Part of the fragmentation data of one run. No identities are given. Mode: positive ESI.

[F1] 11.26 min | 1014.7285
	[1012.653,0.027]
	[564.365,0.037]
	[563.354,0.190]
	[562.395,0.094]
	[561.395,0.364]
	[560.393,1.000]
	[559.378,0.062]
	[558.375,0.217]
	[557.387,0.041]
	[501.374,0.060]
	[500.373,0.090]
	[479.329,0.029]
	[478.322,0.053]
	[477.318,0.276]
	[254.134,0.026]
	[236.130,0.026]
	[197.084,0.042]
	[153.056,0.027]

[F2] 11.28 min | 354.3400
	[354.335,1.000]
	[352.358,0.399]
	[331.298,0.053]
	[313.297,0.071]
	[310.847,0.050]
	[199.182,0.048]
	[184.174,0.048]
	[156.142,0.034]
	[128.989,0.054]
	[95.088,0.065]

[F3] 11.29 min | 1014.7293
	[565.370,0.021]
	[564.356,0.036]
	[563.354,0.091]
	[562.396,0.058]
	[561.396,0.357]
	[560.392,1.000]
	[560.316,0.025]
	[559.381,0.056]
	[558.375,0.161]
	[557.358,0.022]
	[500.369,0.030]
	[498.348,0.024]
	[478.326,0.063]
	[477.318,0.192]
	[388.251,0.019]
	[305.173,0.028]
	[254.142,0.021]
	[252.119,0.023]

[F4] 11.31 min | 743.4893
	[743.480,1.000]
	[741.463,0.063]
	[741.419,0.063]
	[740.502,0.047]
	[739.401,0.053]
	[663.484,0.048]
	[561.611,0.051]
	[561.374,0.057]
	[509.371,0.049]
	[492.330,0.400]
	[392.275,0.216]
	[386.286,0.047]
	[253.165,0.054]
	[252.158,0.258]
	[249.181,0.055]
	[184.070,0.109]
	[156.100,0.099]
	[118.126,0.046]

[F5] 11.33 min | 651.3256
	[651.319,1.000]
	[634.310,0.206]
	[633.308,0.488]
	[602.283,0.082]
	[601.282,0.142]
	[591.259,0.143]
	[575.292,0.093]
	[574.289,0.379]
	[573.287,0.935]
	[560.238,0.119]
	[559.235,0.266]
	[532.243,0.250]
	[531.241,0.671]
	[515.244,0.128]
	[485.231,0.116]
	[474.238,0.080]
	[473.235,0.286]
	[459.218,0.110]

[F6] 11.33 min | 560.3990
	[560.393,1.000]
	[558.438,0.048]
	[558.379,0.066]
	[557.438,0.074]
	[501.373,0.024]
	[500.369,0.043]
	[498.367,0.026]
	[449.276,0.028]
	[448.266,0.049]
	[388.245,0.081]
	[276.122,0.024]
	[237.133,0.020]
	[236.128,0.101]
	[234.113,0.021]
	[216.100,0.036]
	[208.134,0.027]
	[190.124,0.029]
	[163.112,0.022]

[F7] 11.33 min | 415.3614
	[415.358,0.850]
	[413.352,0.143]
	[413.266,1.000]
	[412.364,0.068]
	[397.346,0.082]
	[331.307,0.049]
	[331.155,0.049]
	[253.192,0.069]
	[243.175,0.061]
	[229.157,0.063]
	[189.127,0.101]
	[177.129,0.047]
	[175.119,0.070]
	[163.115,0.078]
	[159.118,0.077]
	[142.083,0.053]
	[135.115,0.100]
	[105.068,0.070]

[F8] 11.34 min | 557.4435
	[557.438,1.000]
	[555.411,0.601]
	[501.374,0.162]
	[500.371,0.218]
	[448.267,0.466]
	[391.282,0.340]
	[388.247,0.645]
	[384.279,0.169]
	[366.267,0.266]
	[336.140,0.301]
	[303.160,0.142]
	[276.122,0.198]
	[255.136,0.145]
	[254.139,0.522]
	[236.128,0.788]
	[208.133,0.351]
	[190.124,0.171]
	[163.114,0.174]

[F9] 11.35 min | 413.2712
	[413.267,1.000]
	[411.359,0.018]
	[397.352,0.033]
	[379.335,0.030]
	[302.140,0.017]
	[301.138,0.064]
	[211.151,0.017]
	[189.017,0.020]
	[173.134,0.018]
	[171.007,0.022]
	[159.116,0.018]
	[157.101,0.018]
	[147.118,0.018]
	[145.099,0.021]
	[133.101,0.017]
	[109.102,0.018]
	[97.100,0.016]
	[95.084,0.019]

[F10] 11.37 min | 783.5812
	[781.542,0.041]
	[781.430,0.040]
	[780.556,0.055]
	[780.425,0.075]
	[415.273,0.050]
	[414.267,0.147]
	[413.267,0.572]
	[396.322,0.032]
	[395.308,0.067]
	[394.303,0.249]
	[393.298,1.000]
	[392.292,0.030]
	[391.280,0.169]
	[302.147,0.033]
	[301.143,0.068]
	[268.155,0.037]
	[264.122,0.031]
	[184.075,0.147]

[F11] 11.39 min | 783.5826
	[781.555,0.056]
	[781.434,0.031]
	[780.557,0.094]
	[780.420,0.023]
	[415.272,0.067]
	[414.270,0.245]
	[413.266,1.000]
	[395.312,0.053]
	[394.299,0.177]
	[393.298,0.821]
	[392.288,0.175]
	[391.282,0.421]
	[302.144,0.032]
	[301.141,0.066]
	[242.139,0.020]
	[189.013,0.024]
	[184.073,0.200]
	[171.007,0.022]

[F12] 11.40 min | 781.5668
	[781.555,0.023]
	[779.580,0.016]
	[778.571,0.016]
	[416.275,0.011]
	[415.270,0.024]
	[414.270,0.224]
	[413.267,1.000]
	[394.300,0.024]
	[393.295,0.144]
	[392.286,0.223]
	[391.282,0.760]
	[302.143,0.027]
	[301.141,0.164]
	[279.155,0.040]
	[189.016,0.037]
	[184.073,0.107]
	[171.005,0.011]

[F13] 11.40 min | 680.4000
	[680.392,1.000]
	[678.466,0.166]
	[678.417,0.199]
	[677.483,0.113]
	[677.467,0.157]
	[534.388,0.120]
	[518.345,0.130]
	[452.181,0.120]
	[420.189,0.127]
	[419.201,0.110]
	[418.196,0.259]
	[290.137,0.130]
	[268.154,0.317]
	[261.221,0.179]
	[155.126,0.279]
	[154.123,0.752]
	[153.111,0.144]
	[152.108,0.498]

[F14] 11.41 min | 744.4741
	[744.465,1.000]
	[742.392,0.121]
	[741.490,0.119]
	[741.371,0.160]
	[685.461,0.220]
	[684.444,0.208]
	[663.481,0.095]
	[624.419,0.235]
	[512.298,0.119]
	[492.332,0.123]
	[379.216,0.127]
	[351.183,0.108]
	[319.234,0.103]
	[319.172,0.099]
	[318.171,0.229]
	[300.163,0.136]
	[254.155,0.113]
	[184.070,0.108]

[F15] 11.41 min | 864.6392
	[496.299,0.066]
	[495.291,0.148]
	[479.324,0.082]
	[478.320,0.263]
	[477.319,1.000]
	[476.362,0.048]
	[475.360,0.197]
	[475.288,0.052]
	[474.352,0.862]
	[473.336,0.128]
	[472.343,0.258]
	[417.298,0.058]
	[413.266,0.171]
	[365.192,0.059]
	[360.214,0.059]
	[217.109,0.053]
	[184.074,0.101]
	[171.064,0.060]

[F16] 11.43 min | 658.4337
	[658.426,1.000]
	[599.413,0.069]
	[598.404,0.100]
	[546.305,0.037]
	[487.290,0.039]
	[486.282,0.119]
	[430.195,0.052]
	[426.262,0.056]
	[374.157,0.047]
	[310.166,0.049]
	[292.153,0.168]
	[274.143,0.137]
	[268.156,0.065]
	[256.134,0.049]
	[247.145,0.051]
	[246.149,0.147]
	[229.122,0.042]
	[228.139,0.076]

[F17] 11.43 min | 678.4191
	[678.422,0.140]
	[676.511,0.042]
	[676.400,0.034]
	[675.460,0.062]
	[534.376,0.107]
	[518.343,0.048]
	[452.178,0.039]
	[420.194,0.047]
	[419.200,0.045]
	[418.198,0.251]
	[274.168,0.083]
	[268.153,0.105]
	[261.223,0.067]
	[250.143,0.045]
	[172.136,0.039]
	[155.125,0.176]
	[154.122,1.000]
	[152.106,0.086]

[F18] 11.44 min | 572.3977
	[572.391,1.000]
	[512.369,0.055]
	[460.264,0.083]
	[400.245,0.082]
	[348.145,0.040]
	[317.173,0.027]
	[289.129,0.026]
	[288.117,0.034]
	[267.142,0.027]
	[266.141,0.071]
	[248.127,0.083]
	[230.114,0.028]
	[220.133,0.040]
	[203.123,0.031]
	[202.122,0.094]
	[175.112,0.036]
	[174.126,0.052]
	[121.062,0.026]

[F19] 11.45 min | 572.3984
	[572.392,1.000]
	[512.371,0.047]
	[461.274,0.024]
	[460.265,0.042]
	[401.252,0.035]
	[400.244,0.103]
	[348.142,0.030]
	[317.173,0.037]
	[288.123,0.042]
	[266.138,0.074]
	[249.130,0.026]
	[248.127,0.105]
	[230.118,0.035]
	[221.133,0.022]
	[220.133,0.032]
	[203.125,0.039]
	[202.122,0.088]
	[175.109,0.027]

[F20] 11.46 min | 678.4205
	[678.420,0.117]
	[676.413,0.097]
	[601.455,0.110]
	[519.340,0.102]
	[518.345,0.110]
	[477.315,0.105]
	[418.200,0.276]
	[340.353,0.094]
	[339.346,0.184]
	[338.341,0.456]
	[311.289,0.135]
	[290.134,0.181]
	[274.163,0.143]
	[268.151,0.260]
	[175.147,0.096]
	[155.125,0.212]
	[154.123,1.000]
	[119.085,0.104]

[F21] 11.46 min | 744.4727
	[744.462,1.000]
	[741.493,0.094]
	[685.461,0.158]
	[684.444,0.124]
	[663.505,0.143]
	[624.421,0.108]
	[572.322,0.078]
	[512.298,0.111]
	[509.361,0.074]
	[491.345,0.087]
	[379.219,0.104]
	[336.178,0.082]
	[318.172,0.102]
	[300.158,0.139]
	[282.148,0.127]
	[272.165,0.123]
	[254.153,0.116]
	[249.161,0.114]

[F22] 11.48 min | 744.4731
	[744.464,1.000]
	[741.494,0.122]
	[686.474,0.088]
	[685.472,0.101]
	[684.451,0.111]
	[625.423,0.073]
	[624.423,0.077]
	[509.357,0.085]
	[491.354,0.142]
	[379.223,0.153]
	[378.198,0.085]
	[336.182,0.094]
	[318.170,0.215]
	[300.156,0.106]
	[286.145,0.093]
	[272.168,0.111]
	[254.154,0.076]
	[249.163,0.089]

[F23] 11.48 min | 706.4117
	[706.405,1.000]
	[704.510,0.081]
	[704.470,0.062]
	[703.590,0.069]
	[703.485,0.054]
	[702.474,0.058]
	[545.365,0.086]
	[544.360,0.285]
	[454.184,0.084]
	[452.183,0.202]
	[291.140,0.048]
	[290.136,0.106]
	[269.157,0.066]
	[268.153,0.524]
	[184.131,0.060]
	[184.073,0.126]
	[139.110,0.056]
	[127.040,0.065]

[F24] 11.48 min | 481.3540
	[481.348,1.000]
	[479.372,0.046]
	[479.242,0.065]
	[479.213,0.097]
	[442.311,0.041]
	[352.250,0.031]
	[241.123,0.054]
	[223.117,0.034]
	[222.144,0.059]
	[222.114,0.182]
	[204.104,0.042]
	[195.103,0.040]
	[194.119,0.031]
	[183.104,0.039]
	[155.113,0.057]
	[148.110,0.075]
	[115.077,0.040]
	[105.069,0.030]

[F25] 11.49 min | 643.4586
	[641.450,1.000]
	[640.474,0.153]
	[478.320,0.288]
	[477.319,0.424]
	[417.306,0.168]
	[391.281,0.181]
	[388.251,0.174]
	[365.185,0.168]
	[338.341,0.162]
	[317.180,0.237]
	[313.277,0.231]
	[311.266,0.204]
	[305.172,0.172]
	[271.181,0.162]
	[251.122,0.158]
	[235.133,0.204]
	[205.170,0.244]
	[171.118,0.193]

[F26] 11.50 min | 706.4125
	[706.405,1.000]
	[703.518,0.032]
	[703.437,0.029]
	[545.365,0.061]
	[544.363,0.096]
	[454.179,0.049]
	[453.184,0.074]
	[452.180,0.207]
	[434.172,0.032]
	[385.270,0.033]
	[292.149,0.040]
	[290.137,0.109]
	[269.157,0.126]
	[268.155,0.526]
	[250.143,0.089]
	[184.135,0.031]
	[184.073,0.059]
	[107.086,0.068]

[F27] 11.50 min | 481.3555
	[481.351,1.000]
	[479.372,0.102]
	[464.370,0.091]
	[352.251,0.055]
	[334.251,0.048]
	[322.683,0.052]
	[240.123,0.167]
	[223.115,0.132]
	[222.114,0.409]
	[195.119,0.074]
	[194.114,0.101]
	[176.110,0.151]
	[167.106,0.063]
	[165.131,0.052]
	[155.117,0.064]
	[149.023,0.069]
	[148.111,0.113]
	[114.093,0.048]

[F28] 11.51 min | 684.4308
	[684.422,0.868]
	[666.410,0.214]
	[522.379,0.287]
	[450.215,0.161]
	[448.211,0.249]
	[432.198,0.387]
	[430.199,1.000]
	[304.175,0.267]
	[286.167,0.457]
	[269.157,0.184]
	[268.155,0.890]
	[250.145,0.272]
	[218.117,0.328]
	[202.139,0.185]
	[184.133,0.604]
	[170.119,0.166]
	[153.090,0.199]
	[152.107,0.246]

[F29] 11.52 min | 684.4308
	[684.423,0.888]
	[682.431,0.232]
	[681.460,0.246]
	[668.416,0.201]
	[522.379,0.529]
	[449.209,0.238]
	[448.209,0.469]
	[432.201,0.304]
	[431.204,0.505]
	[430.200,0.867]
	[286.166,0.842]
	[269.161,0.259]
	[268.155,1.000]
	[218.119,0.201]
	[184.134,0.814]
	[170.117,0.372]
	[152.107,0.313]
	[107.086,0.230]

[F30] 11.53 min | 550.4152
	[547.410,0.082]
	[467.383,0.069]
	[356.266,0.076]
	[355.260,0.091]
	[337.250,0.067]
	[267.144,0.112]
	[266.138,1.000]
	[249.132,0.163]
	[248.128,0.498]
	[225.124,0.119]
	[221.115,0.072]
	[220.134,0.148]
	[203.120,0.086]
	[202.123,0.278]
	[193.124,0.091]
	[175.113,0.100]
	[174.128,0.117]
	[119.050,0.073]

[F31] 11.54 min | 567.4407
	[565.384,0.313]
	[526.299,0.222]
	[400.250,0.451]
	[378.263,0.261]
	[302.048,0.530]
	[288.122,0.360]
	[266.139,1.000]
	[249.130,0.167]
	[248.129,0.872]
	[230.120,0.244]
	[221.123,0.335]
	[220.134,0.350]
	[202.121,0.576]
	[195.114,0.185]
	[175.112,0.374]
	[157.099,0.163]
	[144.062,0.232]
	[121.099,0.180]

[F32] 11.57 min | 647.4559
	[647.449,1.000]
	[645.487,0.195]
	[502.240,0.020]
	[397.194,0.026]
	[396.190,0.057]
	[391.210,0.094]
	[336.187,0.068]
	[335.183,0.305]
	[313.330,0.042]
	[313.272,0.041]
	[312.326,0.328]
	[263.155,0.023]
	[262.257,0.034]
	[262.150,0.024]
	[250.143,0.021]
	[233.117,0.023]
	[137.060,0.029]
	[121.067,0.025]

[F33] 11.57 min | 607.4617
	[605.433,0.452]
	[590.451,0.420]
	[589.446,0.724]
	[434.285,0.326]
	[351.217,0.446]
	[336.182,0.337]
	[313.273,0.738]
	[277.178,0.853]
	[276.157,0.556]
	[258.150,0.278]
	[234.151,0.353]
	[217.122,0.372]
	[203.181,0.293]
	[190.130,0.264]
	[172.114,0.320]
	[161.097,0.293]
	[137.060,1.000]
	[111.043,0.272]

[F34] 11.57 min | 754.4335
	[754.427,1.000]
	[752.497,0.078]
	[752.450,0.121]
	[572.704,0.078]
	[522.369,0.084]
	[521.363,0.130]
	[520.360,0.222]
	[265.124,0.155]
	[264.120,0.595]
	[243.142,0.178]
	[242.140,0.838]
	[211.117,0.081]
	[210.113,0.168]
	[208.092,0.100]
	[184.073,0.189]
	[147.119,0.079]
	[146.119,0.106]
	[145.086,0.101]

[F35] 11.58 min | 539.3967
	[539.391,1.000]
	[537.485,0.093]
	[537.384,0.151]
	[523.437,0.097]
	[516.658,0.106]
	[494.240,0.087]
	[486.446,0.097]
	[322.248,0.089]
	[320.219,0.086]
	[312.327,0.055]
	[256.130,0.070]
	[255.124,0.119]
	[187.147,0.071]
	[105.073,0.068]

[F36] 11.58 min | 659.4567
	[659.456,1.000]
	[657.478,0.141]
	[657.471,0.106]
	[657.433,0.258]
	[657.362,0.085]
	[656.402,0.083]
	[599.426,0.090]
	[546.313,0.096]
	[417.270,0.087]
	[381.279,0.113]
	[381.130,0.170]
	[333.145,0.101]
	[313.274,0.082]
	[292.159,0.100]
	[274.142,0.139]
	[200.157,0.094]
	[185.133,0.099]
	[181.085,0.102]

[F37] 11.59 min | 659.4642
	[659.457,1.000]
	[657.480,0.115]
	[657.431,0.163]
	[547.331,0.113]
	[487.296,0.094]
	[455.342,0.074]
	[443.329,0.076]
	[417.275,0.070]
	[381.129,0.113]
	[339.106,0.068]
	[333.214,0.069]
	[333.143,0.076]
	[292.152,0.104]
	[277.159,0.071]
	[274.143,0.128]
	[269.151,0.087]
	[247.134,0.085]
	[223.147,0.150]

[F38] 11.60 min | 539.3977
	[539.391,1.000]
	[537.570,0.069]
	[537.389,0.160]
	[536.545,0.056]
	[536.449,0.059]
	[523.311,0.051]
	[481.269,0.077]
	[448.919,0.077]
	[427.200,0.071]
	[284.300,0.101]
	[255.125,0.060]
	[237.108,0.115]
	[215.155,0.082]
	[185.137,0.052]
	[161.108,0.066]
	[147.121,0.057]
	[133.100,0.072]

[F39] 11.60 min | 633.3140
	[631.453,0.581]
	[631.396,0.165]
	[630.434,0.226]
	[618.620,0.153]
	[613.486,0.188]
	[592.263,0.333]
	[591.259,1.000]
	[577.450,0.198]
	[532.247,0.212]
	[531.237,0.236]
	[432.344,0.240]
	[423.291,0.220]
	[381.277,0.258]
	[251.144,0.230]
	[205.155,0.175]
	[151.002,0.143]
	[146.116,0.226]
	[122.102,0.181]

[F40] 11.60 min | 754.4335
	[754.428,1.000]
	[752.505,0.111]
	[751.522,0.173]
	[751.502,0.111]
	[696.520,0.121]
	[521.360,0.187]
	[520.361,0.455]
	[381.209,0.121]
	[312.320,0.093]
	[264.120,0.710]
	[243.141,0.088]
	[242.138,0.744]
	[235.141,0.088]
	[224.134,0.099]
	[184.072,0.195]
	[146.091,0.116]
	[145.087,0.093]
	[118.126,0.085]

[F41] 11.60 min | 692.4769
	[692.470,1.000]
	[690.503,0.162]
	[690.387,0.120]
	[689.499,0.372]
	[632.448,0.162]
	[520.320,0.140]
	[414.188,0.107]
	[412.223,0.173]
	[412.195,0.200]
	[383.354,0.098]
	[353.211,0.103]
	[352.205,0.102]
	[311.293,0.118]
	[296.292,0.091]
	[256.154,0.113]
	[173.132,0.123]
	[131.084,0.124]
	[107.083,0.153]

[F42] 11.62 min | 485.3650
	[485.360,1.000]
	[483.420,0.076]
	[483.361,0.155]
	[482.265,0.073]
	[469.407,0.090]
	[388.944,0.051]
	[374.228,0.065]
	[283.201,0.055]
	[267.227,0.054]
	[262.107,0.039]
	[227.085,0.041]
	[224.058,0.053]
	[203.979,0.059]
	[183.110,0.048]
	[164.122,0.056]
	[161.141,0.050]
	[149.060,0.067]
	[105.084,0.054]

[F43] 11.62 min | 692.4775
	[692.467,1.000]
	[690.501,0.268]
	[690.369,0.166]
	[689.509,0.365]
	[689.374,0.105]
	[634.457,0.100]
	[632.451,0.229]
	[580.347,0.087]
	[520.322,0.348]
	[412.222,0.152]
	[412.188,0.096]
	[368.284,0.149]
	[367.135,0.100]
	[352.208,0.114]
	[338.157,0.093]
	[284.147,0.150]
	[275.206,0.113]
	[211.063,0.087]

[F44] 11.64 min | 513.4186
	[513.413,1.000]
	[511.361,0.141]
	[497.417,0.009]
	[484.539,0.013]
	[313.273,0.015]
	[281.154,0.008]
	[189.018,0.010]
	[171.110,0.010]
	[161.132,0.009]
	[145.101,0.009]
	[135.121,0.012]
	[133.101,0.008]
	[131.088,0.010]

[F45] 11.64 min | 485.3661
	[485.361,1.000]
	[483.465,0.027]
	[483.361,0.080]
	[482.404,0.017]
	[469.404,0.027]
	[443.328,0.017]
	[433.049,0.029]
	[427.349,0.025]
	[262.102,0.020]
	[245.191,0.026]
	[227.178,0.017]
	[213.088,0.022]
	[209.122,0.021]
	[155.118,0.035]
	[123.111,0.020]
	[72.977,0.028]

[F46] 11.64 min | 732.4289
	[732.420,1.000]
	[729.489,0.065]
	[729.367,0.047]
	[670.290,0.051]
	[572.392,0.063]
	[571.389,0.103]
	[570.375,0.118]
	[454.175,0.048]
	[453.183,0.057]
	[452.179,0.163]
	[290.134,0.141]
	[269.154,0.103]
	[268.155,0.512]
	[250.146,0.075]
	[218.119,0.062]
	[197.136,0.053]
	[184.075,0.083]
	[173.131,0.047]

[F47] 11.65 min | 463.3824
	[463.377,1.000]
	[461.358,0.117]
	[460.381,0.086]
	[447.404,0.142]
	[446.374,0.211]
	[445.365,0.344]
	[419.234,0.073]
	[390.379,0.067]
	[347.322,0.078]
	[165.159,0.077]
	[151.079,0.125]
	[139.076,0.289]
	[135.082,0.069]
	[134.098,0.074]
	[127.075,0.169]
	[123.077,0.112]
	[121.097,0.099]
	[111.079,0.068]

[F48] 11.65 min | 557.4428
	[557.438,1.000]
	[555.517,0.078]
	[555.384,0.220]
	[554.410,0.143]
	[554.280,0.056]
	[537.416,0.058]
	[457.379,0.051]
	[405.231,0.060]
	[318.300,0.060]
	[295.123,0.043]
	[237.110,0.039]
	[225.140,0.056]
	[223.097,0.062]
	[204.025,0.056]
	[179.113,0.061]
	[146.117,0.071]
	[145.106,0.043]
	[107.090,0.061]

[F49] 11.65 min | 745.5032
	[745.496,1.000]
	[743.489,0.103]
	[686.481,0.117]
	[685.474,0.190]
	[664.506,0.113]
	[663.485,0.108]
	[551.365,0.130]
	[529.371,0.087]
	[439.244,0.097]
	[407.293,0.085]
	[400.217,0.137]
	[399.214,0.121]
	[379.214,0.101]
	[300.155,0.092]
	[295.165,0.110]
	[277.151,0.176]
	[265.103,0.083]
	[264.161,0.086]

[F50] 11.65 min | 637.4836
	[637.476,0.113]
	[635.443,0.110]
	[635.322,1.000]
	[634.471,0.135]
	[595.291,0.075]
	[594.281,0.123]
	[593.275,0.345]
	[578.458,0.148]
	[577.457,0.292]
	[575.301,0.096]
	[534.258,0.097]
	[533.254,0.211]
	[381.271,0.091]
	[361.235,0.179]
	[311.159,0.082]
	[269.147,0.079]
	[263.161,0.085]
	[223.145,0.218]

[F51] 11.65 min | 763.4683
	[763.460,1.000]
	[761.506,0.459]
	[760.490,0.387]
	[759.419,0.144]
	[504.332,0.148]
	[485.365,0.153]
	[323.112,0.149]
	[305.098,0.242]
	[297.130,0.148]
	[294.172,0.166]
	[283.114,0.203]
	[277.109,0.155]
	[265.108,0.148]
	[259.094,0.170]
	[221.114,0.175]
	[219.105,0.212]
	[184.074,0.275]
	[146.116,0.159]

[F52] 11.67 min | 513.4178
	[513.413,1.000]
	[511.509,0.008]
	[511.360,0.107]
	[506.255,0.008]
	[495.468,0.008]
	[493.434,0.008]
	[413.264,0.008]
	[353.176,0.011]
	[314.278,0.007]
	[257.145,0.010]
	[197.121,0.007]
	[166.105,0.012]

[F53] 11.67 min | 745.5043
	[742.540,0.520]
	[742.496,0.722]
	[685.476,0.959]
	[663.495,0.705]
	[573.352,0.509]
	[552.368,0.514]
	[551.368,0.849]
	[529.353,0.653]
	[491.349,0.792]
	[439.239,0.729]
	[421.232,0.717]
	[407.284,0.717]
	[399.223,0.590]
	[337.169,0.532]
	[300.154,0.578]
	[277.152,0.971]
	[237.113,0.520]
	[184.073,1.000]

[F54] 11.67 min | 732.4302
	[732.422,1.000]
	[730.526,0.142]
	[729.407,0.080]
	[649.435,0.072]
	[574.336,0.113]
	[571.373,0.077]
	[570.370,0.216]
	[494.230,0.081]
	[454.181,0.118]
	[453.187,0.075]
	[452.179,0.203]
	[419.239,0.089]
	[290.142,0.075]
	[268.156,0.613]
	[250.141,0.085]
	[218.113,0.070]
	[184.076,0.088]
	[147.043,0.091]

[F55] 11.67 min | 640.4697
	[640.465,0.475]
	[638.331,0.390]
	[637.427,0.117]
	[637.329,1.000]
	[636.321,0.187]
	[595.281,0.346]
	[594.277,0.111]
	[578.461,0.101]
	[577.456,0.218]
	[577.302,0.090]
	[576.296,0.084]
	[535.257,0.188]
	[381.269,0.080]
	[362.239,0.128]
	[361.236,0.427]
	[313.272,0.084]
	[269.150,0.148]
	[263.162,0.249]

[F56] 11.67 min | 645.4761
	[645.467,1.000]
	[643.448,0.368]
	[643.381,0.129]
	[642.402,0.174]
	[608.474,0.076]
	[587.383,0.090]
	[520.524,0.078]
	[465.326,0.091]
	[389.224,0.140]
	[336.259,0.090]
	[334.209,0.111]
	[333.205,0.326]
	[313.272,0.206]
	[262.253,0.081]
	[154.123,0.105]
	[135.120,0.135]
	[133.099,0.102]
	[125.097,0.102]

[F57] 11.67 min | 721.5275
	[721.520,1.000]
	[719.481,0.149]
	[718.551,0.040]
	[718.457,0.041]
	[717.538,0.046]
	[717.490,0.043]
	[664.492,0.091]
	[663.501,0.114]
	[587.463,0.035]
	[491.347,0.038]
	[449.306,0.048]
	[392.312,0.036]
	[319.205,0.035]
	[277.152,0.036]
	[275.123,0.040]
	[184.077,0.059]
	[167.089,0.035]
	[129.054,0.035]

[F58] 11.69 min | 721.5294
	[721.519,1.000]
	[719.479,0.093]
	[718.516,0.084]
	[718.461,0.097]
	[718.181,0.050]
	[717.547,0.039]
	[717.470,0.048]
	[712.968,0.035]
	[663.496,0.098]
	[534.267,0.036]
	[509.314,0.042]
	[434.262,0.035]
	[379.218,0.053]
	[281.159,0.046]
	[249.155,0.061]
	[217.146,0.035]
	[184.076,0.055]
	[123.121,0.036]

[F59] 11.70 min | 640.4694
	[638.331,0.399]
	[637.327,1.000]
	[636.326,0.140]
	[596.281,0.133]
	[595.278,0.340]
	[594.279,0.104]
	[578.458,0.084]
	[577.452,0.176]
	[577.310,0.135]
	[576.302,0.072]
	[535.259,0.208]
	[534.257,0.085]
	[462.235,0.056]
	[361.235,0.088]
	[269.144,0.104]
	[263.162,0.058]
	[223.140,0.064]
	[159.114,0.064]

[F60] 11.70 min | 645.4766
	[643.663,0.220]
	[643.450,1.000]
	[642.463,0.477]
	[642.362,0.280]
	[631.626,0.235]
	[630.606,0.325]
	[627.455,0.276]
	[390.226,0.354]
	[337.222,0.295]
	[333.202,0.201]
	[311.257,0.250]
	[233.120,0.242]
	[231.178,0.228]
	[180.059,0.257]
	[173.137,0.224]
	[167.143,0.216]
	[99.047,0.287]
	[95.083,0.339]

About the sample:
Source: Cyanobacteria
Acquired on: maXis
Preparation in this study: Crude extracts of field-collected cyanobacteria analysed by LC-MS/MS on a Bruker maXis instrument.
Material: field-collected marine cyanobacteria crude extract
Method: maXis LC-MS/MS
Data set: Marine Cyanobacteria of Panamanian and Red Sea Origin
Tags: cyanobacteria
